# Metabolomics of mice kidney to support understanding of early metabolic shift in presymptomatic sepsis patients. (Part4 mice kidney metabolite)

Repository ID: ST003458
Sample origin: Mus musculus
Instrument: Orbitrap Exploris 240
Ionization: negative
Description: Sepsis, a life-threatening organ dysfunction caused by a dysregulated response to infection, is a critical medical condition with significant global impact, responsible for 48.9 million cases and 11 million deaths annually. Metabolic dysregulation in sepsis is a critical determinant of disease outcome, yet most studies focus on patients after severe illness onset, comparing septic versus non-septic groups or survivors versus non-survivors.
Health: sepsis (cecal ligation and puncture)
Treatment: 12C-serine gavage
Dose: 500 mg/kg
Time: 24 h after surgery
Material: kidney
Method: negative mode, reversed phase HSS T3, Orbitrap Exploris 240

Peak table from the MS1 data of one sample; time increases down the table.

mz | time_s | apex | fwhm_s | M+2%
116.929 | 41 | 2.1e5 | 6 | -
89.024 | 45 | 3.3e5 | 13 | -
129.867 | 46 | 1.6e5 | 30 | -
123.878 | 46 | 1.0e5 | 33 | -
293.885 | 46 | 9.6e4 | 26 | -
165.844 | 46 | 7.8e4 | 30 | -
145.881 | 46 | 6.2e4 | 33 | -
210.879 | 46 | 5.7e4 | 30 | -
163.847 | 47 | 2.2e5 | 31 | -
187.874 | 47 | 2.1e5 | 36 | -
153.913 | 47 | 1.9e5 | 40 | -
209.834 | 47 | 1.7e5 | 31 | -
189.871 | 47 | 1.5e5 | 34 | -
91.912 | 47 | 1.0e5 | 38 | -
226.900 | 47 | 7.5e4 | 36 | -
283.856 | 47 | 6.3e4 | 22 | -
148.879 | 49 | 9.8e4 | 36 | -
100.934 | 52 | 3.1e5 | 5 | -
116.929 | 52 | 2.8e5 | 11 | -
199.899 | 52 | 2.3e5 | 49 | -
123.902 | 52 | 2.0e5 | 25 | -
223.902 | 52 | 1.5e5 | 38 | -
213.873 | 52 | 1.3e5 | 30 | -
133.907 | 52 | 1.3e5 | 39 | -
143.884 | 52 | 1.1e5 | 35 | -
169.907 | 52 | 8.4e4 | 38 | -
238.875 | 52 | 1.3e5 | 32 | -
275.919 | 52 | 9.2e4 | 26 | -
352.853 | 52 | 7.7e4 | 47 | -
265.890 | 54 | 9.8e4 | 26 | -
158.908 | 54 | 6.5e4 | 36 | -
242.887 | 54 | 6.2e4 | 35 | -
89.024 | 54 | 3.5e5 | 11 | -
233.931 | 54 | 1.9e5 | 50 | -
248.904 | 54 | 1.1e5 | 38 | -
220.909 | 54 | 7.7e4 | 40 | -
155.910 | 54 | 6.5e4 | 32 | -
125.899 | 54 | 5.7e4 | 38 | -
162.839 | 55 | 1.9e5 | 7 | -
160.842 | 55 | 1.9e5 | 6 | -
170.871 | 55 | 1.3e5 | 8 | -
126.881 | 55 | 1.3e5 | 7 | -
334.838 | 55 | 1.1e5 | 5 | -
172.868 | 55 | 9.4e4 | 7 | -
128.878 | 55 | 8.9e4 | 6 | -
257.914 | 55 | 8.4e4 | 10 | -
231.871 | 55 | 7.7e4 | 59 | -
183.848 | 55 | 6.7e4 | 5 | -
98.907 | 55 | 6.2e4 | 6 | -
187.861 | 55 | 6.1e4 | 5 | -
164.836 | 55 | 5.9e4 | 6 | -
161.850 | 56 | 2.0e5 | 32 | -
197.808 | 56 | 8.4e4 | 30 | -
195.811 | 56 | 7.2e4 | 28 | -
228.846 | 59 | 6.3e4 | 30 | -
116.929 | 59 | 1.8e5 | 5 | -
117.936 | 60 | 6.4e4 | 40 | -
131.984 | 61 | 3.3e5 | 3 | -
163.941 | 61 | 3.0e5 | 50 | -
129.936 | 61 | 2.5e5 | 5 | -
386.939 | 61 | 2.4e5 | 3 | 36
179.936 | 61 | 2.1e5 | 50 | -
178.949 | 61 | 1.8e5 | 3 | -
516.897 | 61 | 1.4e5 | 3 | 40
173.926 | 61 | 1.0e5 | 5 | -
434.867 | 61 | 1.0e5 | 4 | -
85.947 | 61 | 9.9e4 | 3 | -
303.913 | 61 | 9.5e4 | 29 | -
307.907 | 61 | 8.9e4 | 3 | -
262.930 | 61 | 7.4e4 | 3 | -
205.936 | 61 | 7.0e4 | 47 | -
402.917 | 61 | 4.1e5 | 3 | 27
304.871 | 61 | 3.7e5 | 3 | 56
302.874 | 61 | 3.4e5 | 3 | -
312.903 | 61 | 2.8e5 | 3 | -
418.894 | 61 | 2.1e5 | 3 | 26
314.900 | 61 | 1.7e5 | 3 | -
275.906 | 61 | 1.5e5 | 4 | -
320.886 | 61 | 1.4e5 | 4 | -
316.899 | 61 | 1.3e5 | 2 | -
289.949 | 61 | 1.3e5 | 3 | 21
325.881 | 61 | 1.3e5 | 3 | -
116.986 | 61 | 1.2e5 | 3 | -
274.879 | 61 | 1.2e5 | 3 | -
532.874 | 61 | 1.2e5 | 3 | 42
115.990 | 61 | 1.2e5 | 3 | -
110.943 | 61 | 1.1e5 | 3 | -
340.946 | 61 | 9.7e4 | 3 | 27
276.876 | 61 | 9.6e4 | 3 | 60
154.933 | 61 | 9.6e4 | 3 | -
327.877 | 61 | 8.9e4 | 3 | -
102.989 | 61 | 8.9e4 | 3 | -
156.930 | 61 | 8.2e4 | 3 | -
244.964 | 61 | 6.9e4 | 3 | -
188.894 | 61 | 6.7e4 | 3 | -
112.940 | 61 | 6.4e4 | 3 | -
308.866 | 61 | 6.4e4 | 3 | -
548.850 | 61 | 6.3e4 | 3 | 69
118.966 | 61 | 5.6e4 | 3 | -
276.953 | 61 | 5.6e4 | 3 | -
304.908 | 62 | 4.2e5 | 4 | 23
136.872 | 62 | 2.7e5 | 3 | 29
134.875 | 62 | 2.0e5 | 3 | -
180.862 | 62 | 1.3e5 | 3 | -
294.880 | 62 | 1.2e5 | 4 | -
144.904 | 62 | 1.0e5 | 3 | -
178.865 | 62 | 9.2e4 | 3 | -
102.911 | 62 | 6.9e4 | 3 | -
182.860 | 62 | 5.8e4 | 3 | -
100.914 | 62 | 5.8e4 | 3 | -
296.877 | 62 | 5.7e4 | 4 | -
170.833 | 63 | 2.9e5 | 2 | -
168.836 | 63 | 1.8e5 | 2 | -
172.830 | 63 | 1.6e5 | 2 | 39
625.187 | 63 | 2.6e5 | 3 | -
152.979 | 63 | 5.9e4 | 3 | -
259.022 | 64 | 1.8e5 | 3 | -
226.966 | 64 | 1.7e5 | 3 | -
161.093 | 64 | 1.0e5 | 3 | -
241.060 | 64 | 9.4e4 | 3 | -
326.904 | 65 | 1.3e5 | 3 | -
258.916 | 65 | 1.3e5 | 3 | -
323.146 | 65 | 7.2e4 | 3 | -
198.918 | 65 | 4.3e5 | 3 | -
157.872 | 65 | 3.8e5 | 3 | -
176.936 | 65 | 3.3e5 | 3 | -
232.902 | 65 | 3.1e5 | 3 | -
344.854 | 65 | 2.5e5 | 2 | -
130.958 | 65 | 2.0e5 | 3 | -
194.946 | 65 | 1.6e5 | 3 | -
84.991 | 65 | 9.9e4 | 3 | -
98.974 | 65 | 9.0e4 | 3 | -
118.931 | 66 | 4.2e5 | 2 | -
170.942 | 66 | 2.3e5 | 31 | -
232.130 | 66 | 1.7e5 | 4 | -
161.994 | 67 | 3.9e5 | 2 | -
132.946 | 67 | 3.6e5 | 2 | -
136.918 | 67 | 1.7e5 | 3 | -
258.038 | 67 | 1.3e5 | 5 | -
151.985 | 67 | 1.1e5 | 3 | -
120.012 | 67 | 4.1e5 | 4 | -
203.799 | 67 | 4.0e5 | 2 | -
163.847 | 67 | 3.9e5 | 3 | -
216.135 | 67 | 2.9e5 | 5 | -
209.834 | 67 | 2.8e5 | 3 | -
125.873 | 67 | 2.7e5 | 4 | -
172.023 | 67 | 2.5e5 | 3 | -
201.071 | 67 | 2.0e5 | 3 | -
307.151 | 67 | 1.4e5 | 5 | -
126.881 | 67 | 9.5e4 | 4 | -
136.863 | 68 | 4.4e5 | 7 | -
257.982 | 68 | 3.8e5 | 3 | -
115.004 | 68 | 3.6e5 | 3 | -
191.995 | 68 | 3.3e5 | 3 | -
221.984 | 68 | 2.5e5 | 3 | -
114.020 | 68 | 2.2e5 | 3 | -
79.958 | 68 | 2.1e5 | 3 | -
125.007 | 68 | 1.9e5 | 3 | -
260.125 | 68 | 1.3e5 | 3 | -
203.087 | 68 | 1.1e5 | 4 | -
125.004 | 68 | 9.7e4 | 3 | -
364.031 | 68 | 9.0e4 | 3 | -
203.844 | 68 | 8.0e4 | 3 | -
225.898 | 68 | 7.8e4 | 6 | -
318.050 | 69 | 3.1e5 | 3 | -
222.978 | 69 | 2.5e5 | 3 | -
147.030 | 69 | 2.2e5 | 3 | -
300.049 | 69 | 1.9e5 | 3 | -
71.014 | 69 | 1.6e5 | 4 | -
176.817 | 69 | 1.6e5 | 3 | -
273.157 | 69 | 1.5e5 | 2 | -
239.844 | 69 | 1.4e5 | 3 | -
215.869 | 69 | 1.2e5 | 5 | -
269.938 | 69 | 1.1e5 | 3 | -
296.021 | 69 | 1.0e5 | 3 | -
217.866 | 69 | 7.6e4 | 3 | -
223.933 | 69 | 7.1e4 | 3 | -
138.860 | 69 | 5.9e4 | 6 | -
203.074 | 69 | 5.8e4 | 7 | -
175.025 | 69 | 3.6e5 | 4 | -
133.014 | 69 | 3.4e5 | 6 | -
178.815 | 69 | 2.1e5 | 3 | -
205.035 | 69 | 1.9e5 | 7 | -
168.043 | 69 | 1.0e5 | 3 | -
210.910 | 69 | 9.9e4 | 3 | -
85.030 | 69 | 9.4e4 | 3 | -
200.881 | 69 | 9.1e4 | 3 | -
242.115 | 69 | 5.8e4 | 4 | -
229.012 | 70 | 4.3e5 | 3 | -
142.944 | 70 | 3.4e5 | 5 | -
129.936 | 70 | 3.3e5 | 7 | -
214.049 | 70 | 3.1e5 | 3 | -
218.078 | 70 | 3.1e5 | 3 | -
87.009 | 70 | 2.1e5 | 7 | -
246.146 | 70 | 1.8e5 | 3 | -
177.913 | 70 | 1.7e5 | 5 | -
158.931 | 70 | 1.6e5 | 3 | -
168.981 | 70 | 1.4e5 | 3 | -
85.947 | 70 | 1.2e5 | 5 | -
233.971 | 70 | 1.0e5 | 3 | -
